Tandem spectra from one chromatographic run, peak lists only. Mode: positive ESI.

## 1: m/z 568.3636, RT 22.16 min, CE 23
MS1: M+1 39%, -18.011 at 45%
mz = { 202.0889, 208.9972, 243.2961, 470.7692, 209.9709, 263.2760, 370.3768, 109.0588, 80.9473 };
int = { 999, 662, 617, 616, 579, 565, 556, 533, 532 };

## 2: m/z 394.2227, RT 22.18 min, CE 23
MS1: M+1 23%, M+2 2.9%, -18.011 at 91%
mz = { 202.0657, 289.0837, 174.9364 };
int = { 999, 666, 637 };

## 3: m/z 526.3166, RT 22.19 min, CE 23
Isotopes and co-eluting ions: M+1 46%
mz = { 238.0251, 146.8367, 428.2402, 158.1740 };
int = { 999, 932, 838, 837 };

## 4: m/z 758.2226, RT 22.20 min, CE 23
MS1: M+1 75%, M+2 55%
mz = { 299.0617, 429.0890, 503.1071, 355.0702, 415.0366, 359.0278, 281.0508, 239.0953, 221.0847, 184.0737, 341.0186, 167.0557, 225.0432, 295.1032, 149.0451, 758.2188, 475.0017, 626.4950, 369.1253, 738.0754, 401.2376, 394.2228 };
int = { 999, 559, 471, 426, 383, 312, 274, 267, 112, 109, 97, 92, 86, 69, 68, 62, 59, 42, 39, 37, 35, 33 };

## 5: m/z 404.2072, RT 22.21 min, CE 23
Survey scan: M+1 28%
mz = { 135.0803, 367.8831, 121.8435, 126.9602, 99.9649 };
int = { 999, 838, 834, 803, 801 };

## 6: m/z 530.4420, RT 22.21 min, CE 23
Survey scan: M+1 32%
mz = { 259.3138, 422.6729, 107.1236, 194.2189 };
int = { 999, 840, 710, 693 };

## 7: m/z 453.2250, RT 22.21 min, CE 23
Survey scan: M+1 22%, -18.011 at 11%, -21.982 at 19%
mz = { 453.2244, 363.7899, 72.0193, 55.0030, 391.9393, 321.7340 };
int = { 999, 107, 88, 86, 76, 72 };

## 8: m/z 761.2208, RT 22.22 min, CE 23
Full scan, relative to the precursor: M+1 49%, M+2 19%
mz = { 184.0734, 299.0626, 300.0623, 357.0673, 505.1043, 432.0867, 506.1065, 301.0606, 417.0346, 239.0952, 360.0290, 431.0910, 356.0715, 361.0267, 441.8093, 231.0684, 473.2605, 103.9776 };
int = { 999, 174, 145, 117, 113, 109, 105, 101, 92, 91, 90, 86, 75, 74, 68, 64, 63, 59 };

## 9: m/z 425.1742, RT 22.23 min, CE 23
mz = { 425.1743, 282.1635, 206.8622, 112.0578, 127.0515, 52.0557 };
int = { 999, 107, 99, 97, 96, 85 };

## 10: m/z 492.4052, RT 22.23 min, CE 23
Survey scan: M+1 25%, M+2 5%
mz = { 115.6318, 117.8020, 72.3248, 56.2738, 54.8110, 277.6512, 91.3883, 150.1408, 351.2202, 64.8382, 58.2884 };
int = { 999, 986, 953, 933, 867, 853, 845, 837, 835, 830, 764 };

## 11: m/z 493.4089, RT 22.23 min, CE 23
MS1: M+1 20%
mz = { 161.0975, 209.1178, 262.8342, 223.8558, 110.1012, 263.9739, 478.7457, 288.1678, 126.9876, 249.9497 };
int = { 999, 875, 874, 833, 831, 827, 803, 758, 753, 722 };

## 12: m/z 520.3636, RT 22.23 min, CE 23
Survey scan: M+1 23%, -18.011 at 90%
mz = { 94.5420, 77.6963, 76.1242, 129.9528, 107.6695, 224.5525, 180.3660 };
int = { 999, 771, 751, 736, 727, 705, 674 };

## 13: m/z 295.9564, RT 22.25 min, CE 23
mz = { 111.8539, 68.9096, 185.0207, 64.0633, 151.1745 };
int = { 999, 980, 939, 897, 885 };

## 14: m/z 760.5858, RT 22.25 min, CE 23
mz = { 184.0731, 299.0613, 505.1039, 301.0594, 300.0627, 415.0373, 431.0883, 417.0349, 504.1074, 355.0700, 359.0286, 357.0681, 760.5864, 356.0702, 430.0899, 283.0478, 429.0901, 503.1068, 281.0516, 239.0945, 416.0358, 221.0844 };
int = { 999, 940, 553, 538, 423, 386, 364, 360, 298, 282, 280, 271, 265, 259, 256, 242, 232, 210, 209, 194, 190, 184 };

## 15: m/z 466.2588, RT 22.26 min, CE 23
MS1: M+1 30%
mz = { 349.6727, 84.0344, 105.9369, 169.1006, 104.1262, 318.6840, 310.7599, 306.8370 };
int = { 999, 960, 910, 904, 900, 890, 843, 829 };

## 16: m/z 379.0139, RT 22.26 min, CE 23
mz = { 70.0288, 143.0716, 106.0260, 162.0847 };
int = { 999, 953, 950, 924 };

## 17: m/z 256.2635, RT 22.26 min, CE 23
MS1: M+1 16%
mz = { 256.2633, 256.1845, 256.0459 };
int = { 999, 11, 6 };

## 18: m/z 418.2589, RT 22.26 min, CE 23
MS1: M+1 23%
mz = { 418.2553, 187.0007, 319.1486, 107.8919 };
int = { 999, 933, 902, 850 };

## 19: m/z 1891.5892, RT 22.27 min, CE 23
mz = { 1814.8970, 963.0831, 1796.5537, 1852.7784, 1202.3756, 1480.8225, 169.5681, 426.4435, 1214.9351, 168.6360, 480.0456, 644.5752, 1499.9698, 277.8673, 689.2148, 710.2555 };
int = { 999, 993, 966, 933, 930, 923, 887, 884, 880, 857, 846, 819, 809, 777, 775, 769 };

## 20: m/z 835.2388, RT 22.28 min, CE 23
mz = { 747.4916, 748.4938, 356.0717, 355.0718, 357.0686, 184.0736, 777.8535, 552.9516, 332.2992, 360.9028 };
int = { 999, 352, 324, 298, 246, 221, 182, 161, 153, 150 };

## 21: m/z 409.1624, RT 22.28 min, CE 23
mz = { 409.1619, 104.8763, 234.1313, 64.9088, 131.9100 };
int = { 999, 102, 95, 94, 93 };

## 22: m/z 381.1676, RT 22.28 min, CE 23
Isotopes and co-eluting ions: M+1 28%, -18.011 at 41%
mz = { 381.1674, 202.0890, 202.0656, 296.7361, 72.9132, 125.1548, 271.3095, 64.0021 };
int = { 999, 41, 35, 26, 23, 21, 21, 20 };

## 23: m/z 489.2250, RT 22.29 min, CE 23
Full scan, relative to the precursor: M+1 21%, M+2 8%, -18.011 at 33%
mz = { 489.2252, 202.0657, 400.9856, 373.0500, 228.1008, 123.9995 };
int = { 999, 45, 31, 22, 21, 20 };

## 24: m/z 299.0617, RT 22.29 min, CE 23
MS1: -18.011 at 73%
mz = { 225.1272, 299.0625, 170.8817, 191.8284, 50.0721, 294.0509 };
int = { 999, 624, 442, 400, 398, 392 };

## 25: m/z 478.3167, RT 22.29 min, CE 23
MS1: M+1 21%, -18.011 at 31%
mz = { 337.2060, 413.3548, 394.3871, 73.9803 };
int = { 999, 905, 870, 822 };

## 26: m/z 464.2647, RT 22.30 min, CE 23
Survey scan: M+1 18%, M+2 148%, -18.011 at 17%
mz = { 416.2789, 368.2407, 204.1904, 154.1045, 219.8539 };
int = { 999, 907, 850, 828, 759 };

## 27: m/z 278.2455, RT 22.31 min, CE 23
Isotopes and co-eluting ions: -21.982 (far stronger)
mz = { 278.2463, 51.6505, 194.5617, 52.3696, 70.5618, 82.4886, 66.4292, 116.3907, 59.4418, 74.5010, 82.2518 };
int = { 999, 691, 676, 675, 660, 656, 636, 634, 585, 581, 540 };

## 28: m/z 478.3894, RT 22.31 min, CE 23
mz = { 168.8238, 363.1920, 236.2114, 274.1001, 297.9645, 66.9854 };
int = { 999, 942, 906, 869, 839, 828 };

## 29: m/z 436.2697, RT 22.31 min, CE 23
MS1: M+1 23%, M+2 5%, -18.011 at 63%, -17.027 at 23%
mz = { 160.0231, 68.8970, 146.0152, 292.8139, 345.9888, 137.0228 };
int = { 999, 903, 856, 845, 826, 736 };

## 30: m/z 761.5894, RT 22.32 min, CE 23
mz = { 300.0624, 299.0624, 184.0734, 357.0673, 239.0950, 506.1036, 301.0589, 431.0856, 88.9783, 505.1043, 360.0298, 429.0894, 281.0498, 416.0385, 417.0339, 283.0496, 247.1506, 126.0964, 228.7807, 203.1156, 135.1122, 134.1304 };
int = { 999, 772, 727, 470, 420, 419, 342, 327, 320, 319, 319, 317, 306, 302, 300, 287, 284, 269, 259, 256, 255, 239 };

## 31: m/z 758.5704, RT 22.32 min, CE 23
mz = { 299.0618, 429.0887, 281.0509, 415.0367, 503.1074, 359.0285, 355.0699, 184.0735, 239.0950, 504.1096, 221.0848, 149.0451, 300.0618, 430.0894, 225.0432, 341.0188, 167.0558, 356.0708, 416.0359, 758.5698, 369.1222, 222.0857 };
int = { 999, 554, 400, 377, 376, 372, 355, 216, 193, 172, 158, 156, 149, 149, 124, 103, 75, 53, 52, 50, 47, 42 };

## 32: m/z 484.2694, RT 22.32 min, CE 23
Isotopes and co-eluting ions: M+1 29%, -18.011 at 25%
mz = { 484.2744, 260.7925, 181.9207, 114.9513 };
int = { 999, 224, 201, 199 };

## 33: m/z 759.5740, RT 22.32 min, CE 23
mz = { 299.0614, 504.1068, 300.0615, 355.0699, 430.0888, 429.0892, 359.0273, 356.0698, 281.0504, 415.0369, 416.0351, 503.1062, 431.0869, 505.1056, 360.0294, 239.0952, 221.0843, 282.0518, 167.0557, 301.0592, 225.0433, 202.0887 };
int = { 999, 589, 517, 486, 460, 398, 360, 334, 330, 313, 293, 283, 255, 255, 205, 202, 185, 166, 153, 150, 149, 117 };

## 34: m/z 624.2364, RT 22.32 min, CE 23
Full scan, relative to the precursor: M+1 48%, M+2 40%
mz = { 172.0635, 183.0738, 410.8247, 239.0948, 137.0327, 69.9175, 317.0200, 191.8825 };
int = { 999, 912, 903, 900, 888, 874, 850, 820 };

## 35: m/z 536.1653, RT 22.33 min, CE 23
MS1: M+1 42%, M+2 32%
mz = { 299.0621, 281.0517, 415.0374, 503.1063, 359.0273, 172.1719, 480.7603, 62.0019, 347.1628, 151.8396 };
int = { 999, 497, 461, 287, 258, 252, 249, 239, 229, 223 };

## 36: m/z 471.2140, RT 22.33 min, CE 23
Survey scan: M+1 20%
mz = { 471.2136, 120.1298, 267.7409, 55.9705 };
int = { 999, 127, 121, 116 };

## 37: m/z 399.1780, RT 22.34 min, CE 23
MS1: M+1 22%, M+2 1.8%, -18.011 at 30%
mz = { 399.1776, 64.9133, 134.1179, 355.8511, 93.8967, 209.9122 };
int = { 999, 10, 10, 10, 10, 9 };

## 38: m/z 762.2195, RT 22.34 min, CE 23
mz = { 184.0732, 577.5192, 202.0657, 185.0772, 88.9782, 301.0596, 117.9565, 300.1682, 299.0615, 189.1539, 146.8753, 421.1997, 461.2118, 318.2612, 464.9585, 618.9782, 476.8462 };
int = { 999, 675, 144, 139, 138, 129, 106, 103, 102, 101, 99, 99, 94, 93, 92, 92, 91 };

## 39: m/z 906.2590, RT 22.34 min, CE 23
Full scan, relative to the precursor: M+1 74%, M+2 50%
mz = { 355.0710, 202.0890, 429.0864, 143.0681, 194.8739, 221.0836, 128.1283, 516.6592, 577.0341 };
int = { 999, 694, 671, 458, 410, 407, 398, 396, 394 };

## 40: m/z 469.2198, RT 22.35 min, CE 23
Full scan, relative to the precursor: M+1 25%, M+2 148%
mz = { 469.2197, 251.8408, 134.0065 };
int = { 999, 99, 85 };

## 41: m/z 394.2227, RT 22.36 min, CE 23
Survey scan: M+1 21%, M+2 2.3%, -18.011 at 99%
mz = { 243.0506, 361.1406, 141.1664 };
int = { 999, 916, 729 };

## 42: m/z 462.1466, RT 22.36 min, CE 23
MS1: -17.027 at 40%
mz = { 383.0013, 72.9670, 85.0026, 263.9099, 331.1487 };
int = { 999, 994, 989, 973, 970 };

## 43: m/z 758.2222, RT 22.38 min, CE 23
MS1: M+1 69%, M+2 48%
mz = { 299.0616, 429.0883, 503.1060, 415.0365, 355.0699, 359.0285, 281.0510, 239.0954, 225.0433, 184.0736, 149.0449, 167.0553, 341.0190, 221.0853, 295.1032, 299.0403, 164.9200, 369.1209, 619.4377, 88.9783, 283.3252, 107.9052 };
int = { 999, 589, 433, 429, 344, 316, 242, 133, 98, 92, 89, 77, 61, 60, 58, 53, 42, 40, 38, 37, 34, 34 };

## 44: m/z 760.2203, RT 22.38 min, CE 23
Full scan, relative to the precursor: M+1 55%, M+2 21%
mz = { 184.0733, 299.0623, 505.1059, 431.0854, 429.0904, 417.0354, 359.0291, 355.0698, 301.0599, 300.0629, 504.1087, 503.1062, 361.0259, 202.0888, 239.0950, 202.0657, 357.0700, 221.0847, 430.0892, 281.0515, 88.9782, 282.0522 };
int = { 999, 258, 193, 176, 144, 127, 116, 114, 100, 95, 93, 89, 74, 74, 69, 66, 63, 63, 62, 52, 50, 41 };

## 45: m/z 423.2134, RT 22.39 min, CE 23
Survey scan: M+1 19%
mz = { 423.2141, 363.7895, 151.9384, 53.9794 };
int = { 999, 56, 41, 35 };

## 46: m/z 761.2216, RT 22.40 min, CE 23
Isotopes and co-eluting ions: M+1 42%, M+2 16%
mz = { 184.0732, 185.0768, 299.0622, 300.0614, 355.0691, 301.0591, 432.0851 };
int = { 999, 52, 42, 26, 25, 25, 21 };

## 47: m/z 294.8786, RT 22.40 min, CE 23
mz = { 164.9205, 202.0657, 92.0915, 76.8765 };
int = { 999, 296, 162, 152 };

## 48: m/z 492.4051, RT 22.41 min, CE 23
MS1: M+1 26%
mz = { 215.0445, 88.0829, 275.1797, 336.8179, 172.0329, 290.7667, 182.2313, 68.0290, 115.0573, 92.8899, 58.9738 };
int = { 999, 981, 957, 915, 889, 877, 832, 778, 758, 756, 711 };

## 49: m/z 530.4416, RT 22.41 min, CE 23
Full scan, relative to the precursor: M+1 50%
mz = { 196.1538, 65.0599, 171.8980, 120.8852, 113.9617, 254.0546 };
int = { 999, 948, 886, 879, 799, 795 };

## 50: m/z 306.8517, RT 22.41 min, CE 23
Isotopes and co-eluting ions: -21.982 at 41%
mz = { 164.9203, 306.8513, 151.1274, 86.0302, 63.9891, 304.2466 };
int = { 999, 996, 88, 81, 76, 74 };

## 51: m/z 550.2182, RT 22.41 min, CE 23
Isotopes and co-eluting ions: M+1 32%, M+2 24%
mz = { 93.8411, 117.7343, 202.0332, 371.5035, 82.1278, 62.4381, 84.6988, 142.8015, 119.2096, 196.6414, 72.4826, 402.4754, 89.3909 };
int = { 999, 914, 881, 880, 874, 854, 834, 829, 789, 788, 780, 763, 761 };

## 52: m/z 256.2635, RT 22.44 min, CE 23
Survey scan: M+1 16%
mz = { 256.2634 };
int = { 999 };

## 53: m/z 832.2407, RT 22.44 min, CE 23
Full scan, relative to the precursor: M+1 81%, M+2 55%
mz = { 355.0698, 184.0739, 299.0623, 239.0952, 415.0375, 221.0851, 281.0516, 745.4763, 429.0886, 202.0889, 434.3458, 745.0201 };
int = { 999, 252, 241, 201, 156, 156, 153, 137, 131, 118, 67, 61 };

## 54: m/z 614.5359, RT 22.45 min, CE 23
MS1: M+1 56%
mz = { 357.0688, 202.0657, 363.2182, 359.0676, 463.1527, 549.1339, 422.2258, 129.9760, 358.0682, 160.0224, 487.3164, 123.8567 };
int = { 999, 965, 571, 521, 509, 503, 495, 491, 476, 464, 448, 433 };

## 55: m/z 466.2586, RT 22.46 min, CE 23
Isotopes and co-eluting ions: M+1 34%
mz = { 100.4866, 104.6654, 413.8719, 439.5426, 245.4626, 157.0637, 103.4503, 54.5287, 242.4659, 75.7136, 145.2695, 68.2153, 224.8295, 60.4084, 101.1446 };
int = { 999, 871, 857, 852, 813, 810, 796, 793, 768, 767, 748, 730, 715, 680, 665 };

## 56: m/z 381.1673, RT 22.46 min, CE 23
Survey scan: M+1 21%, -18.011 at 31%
mz = { 381.1674, 126.1103, 272.2810, 262.1020, 92.8983, 135.9362 };
int = { 999, 35, 33, 32, 32, 28 };

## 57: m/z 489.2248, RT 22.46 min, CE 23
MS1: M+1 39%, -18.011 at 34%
mz = { 489.2253, 206.8470, 338.1297, 487.0813, 424.3671, 426.0037, 264.1365, 157.8840, 282.0814, 291.8477 };
int = { 999, 59, 50, 50, 50, 49, 47, 46, 42, 41 };

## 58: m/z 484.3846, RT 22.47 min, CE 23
mz = { 212.8542, 374.8120, 223.7991, 106.1288, 405.9196, 249.1140 };
int = { 999, 989, 963, 910, 891, 871 };

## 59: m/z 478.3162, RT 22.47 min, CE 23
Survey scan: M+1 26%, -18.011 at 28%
mz = { 202.0656, 271.8552, 395.6878, 338.8931, 179.0474, 196.8205, 145.9941, 61.9191 };
int = { 999, 539, 521, 509, 498, 446, 433, 413 };

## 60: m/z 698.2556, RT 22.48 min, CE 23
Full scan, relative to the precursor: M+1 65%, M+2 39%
mz = { 369.1220, 299.0610, 295.1031, 389.6803, 287.8627, 363.0105, 221.0836, 622.6639, 224.0305, 296.9081 };
int = { 999, 746, 723, 647, 613, 591, 578, 564, 504, 494 };

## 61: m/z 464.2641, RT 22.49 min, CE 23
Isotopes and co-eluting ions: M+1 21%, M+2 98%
mz = { 88.1179, 206.0287, 321.0563, 90.1113, 77.0491 };
int = { 999, 961, 918, 876, 799 };

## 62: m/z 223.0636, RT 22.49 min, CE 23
mz = { 223.0633, 75.9819, 123.0638 };
int = { 999, 186, 180 };

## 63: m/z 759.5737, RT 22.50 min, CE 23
mz = { 184.0733, 299.0616, 300.0617, 430.0891, 504.1081, 355.0693, 429.0869, 281.0511, 356.0703, 359.0265, 759.5721, 503.1082, 505.1067, 416.0377, 221.0849, 301.0594, 360.0286, 431.0862, 239.0954, 185.0762, 415.0364, 282.0520 };
int = { 999, 705, 343, 313, 296, 231, 220, 215, 212, 192, 189, 175, 174, 171, 157, 141, 138, 130, 130, 103, 97, 95 };

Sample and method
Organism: Homo sapiens
Mass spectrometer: Thermo Orbitrap Exploris 240
Material: cultured fibroblast cells
Time: 72 hours post infection
Treatment: mock infection
Strain: HFF-hTERT fibroblasts
This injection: infection status: Uninfected
Title: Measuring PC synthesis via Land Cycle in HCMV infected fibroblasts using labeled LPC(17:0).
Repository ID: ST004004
